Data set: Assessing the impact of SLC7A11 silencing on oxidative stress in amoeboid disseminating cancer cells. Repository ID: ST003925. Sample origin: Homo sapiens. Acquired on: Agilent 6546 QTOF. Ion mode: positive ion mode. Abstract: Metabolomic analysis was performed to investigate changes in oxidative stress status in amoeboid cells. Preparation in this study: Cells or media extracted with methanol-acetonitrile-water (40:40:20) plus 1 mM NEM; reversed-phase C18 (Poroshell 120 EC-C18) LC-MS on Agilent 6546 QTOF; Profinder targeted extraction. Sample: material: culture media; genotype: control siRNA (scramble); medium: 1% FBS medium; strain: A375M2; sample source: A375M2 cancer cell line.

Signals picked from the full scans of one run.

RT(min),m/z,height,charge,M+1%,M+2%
6.96,242.915,1.1e4,-,-,-
6.96,226.043,8.3e3,-,-,-
6.98,432.235,3.9e4,1,20,-
6.98,208.067,2.9e4,-,-,-
6.98,323.129,2.8e4,1,17,-
6.98,102.036,2.4e4,-,-,-
6.98,304.107,2.1e4,1,20,15
6.98,328.098,1.9e4,1,17,-
6.98,330.200,1.8e4,-,-,-
6.98,285.164,1.6e4,1,31,-
6.98,154.083,8.9e3,-,-,-
6.98,399.108,8.7e3,-,-,-
6.98,357.186,8.6e3,-,-,-
6.98,484.120,8.3e3,-,-,-
6.98,105.058,8.0e3,-,-,-
6.98,440.859,6.6e3,-,-,-
6.99,170.091,4.1e4,1,13,-
6.99,152.081,2.7e4,-,-,-
6.99,169.096,1.9e4,-,-,-
6.99,449.161,1.5e4,-,-,-
6.99,427.180,1.4e4,1,26,-
6.99,477.104,8.2e3,-,-,-
6.99,463.115,7.1e3,-,-,-
7.01,310.074,3.6e4,1,15,-
7.01,326.130,2.6e4,-,-,-
7.01,241.153,2.3e4,1,16,-
7.01,174.122,1.9e4,-,-,-
7.01,254.112,1.8e4,-,-,-
7.01,249.053,1.1e4,-,-,-
7.01,273.138,9.0e3,-,-,-
7.01,425.186,8.7e3,-,-,-
7.01,250.101,7.3e3,-,-,-
7.01,468.128,7.2e3,-,-,-
7.01,561.117,7.1e3,-,-,-
7.03,486.031,4.7e4,1,18,-
7.03,143.080,4.2e4,1,9,-
7.03,277.077,3.8e4,1,15,-
7.03,581.184,3.6e4,-,-,-
7.03,441.163,3.2e4,1,25,-
7.03,304.148,2.8e4,-,-,-
7.03,508.013,2.4e4,1,21,-
7.03,182.043,2.2e4,-,-,-
7.03,355.141,2.1e4,1,29,-
7.03,587.199,2.1e4,1,30,-
7.03,276.093,2.0e4,-,-,-
7.03,492.047,2.0e4,-,-,-
7.03,603.165,1.6e4,-,-,-
7.03,470.055,1.2e4,1,30,-
7.03,514.029,1.1e4,-,-,-
7.03,136.038,1.0e4,-,-,-
7.03,779.125,9.9e3,-,-,-
7.03,757.146,9.5e3,-,-,-
7.03,167.080,9.3e3,-,-,-
7.03,470.067,8.7e3,-,-,-
7.03,311.151,8.7e3,-,-,-
7.03,152.030,8.4e3,-,-,-
7.03,124.036,8.3e3,-,-,-
7.03,668.009,7.7e3,-,-,-
7.03,609.183,7.6e3,-,-,-
7.03,463.145,7.5e3,-,-,-
7.03,266.079,7.5e3,-,-,-
7.03,683.975,7.4e3,-,-,-
7.03,175.106,7.4e3,-,-,-
7.03,112.038,6.6e3,-,-,-
7.03,705.957,6.6e3,-,-,-
7.03,785.141,6.5e3,-,-,-
7.03,763.161,6.5e3,-,-,-
7.03,311.074,6.3e3,-,-,-
7.03,244.128,6.3e3,-,-,-
7.04,220.067,2.3e4,-,-,-
7.04,249.083,1.5e4,1,19,-
7.04,330.033,1.1e4,-,-,-
7.04,529.995,8.5e3,-,-,-
7.04,661.995,8.4e3,-,-,-
7.04,151.047,6.5e3,-,-,-
7.06,276.142,4.8e4,1,19,-
7.06,554.171,9.2e3,-,-,-
7.06,316.134,8.9e3,-,-,-
7.08,577.124,4.7e4,1,23,14
7.08,245.122,3.8e4,-,-,-
7.08,133.104,1.2e4,-,-,-
7.08,118.085,6.3e3,-,-,-
7.09,237.130,3.5e4,-,-,-
7.09,164.081,2.5e4,-,-,-
7.09,136.086,1.9e4,-,-,-
7.09,481.002,1.5e4,1,18,-
7.09,134.070,1.4e4,-,-,-
7.09,229.116,9.9e3,-,-,-
7.09,158.080,9.7e3,-,-,-
7.09,263.112,8.4e3,-,-,-
7.09,434.843,8.2e3,-,-,-
7.09,549.147,6.3e3,-,-,-
7.11,401.164,3.1e4,1,24,-
7.11,423.145,2.5e4,1,23,-
7.11,108.055,1.6e4,-,-,-
7.11,168.062,1.6e4,-,-,-
7.11,193.106,1.0e4,-,-,-
7.11,471.021,9.5e3,-,-,-
7.11,104.070,9.2e3,-,-,-
7.11,325.085,9.0e3,-,-,-
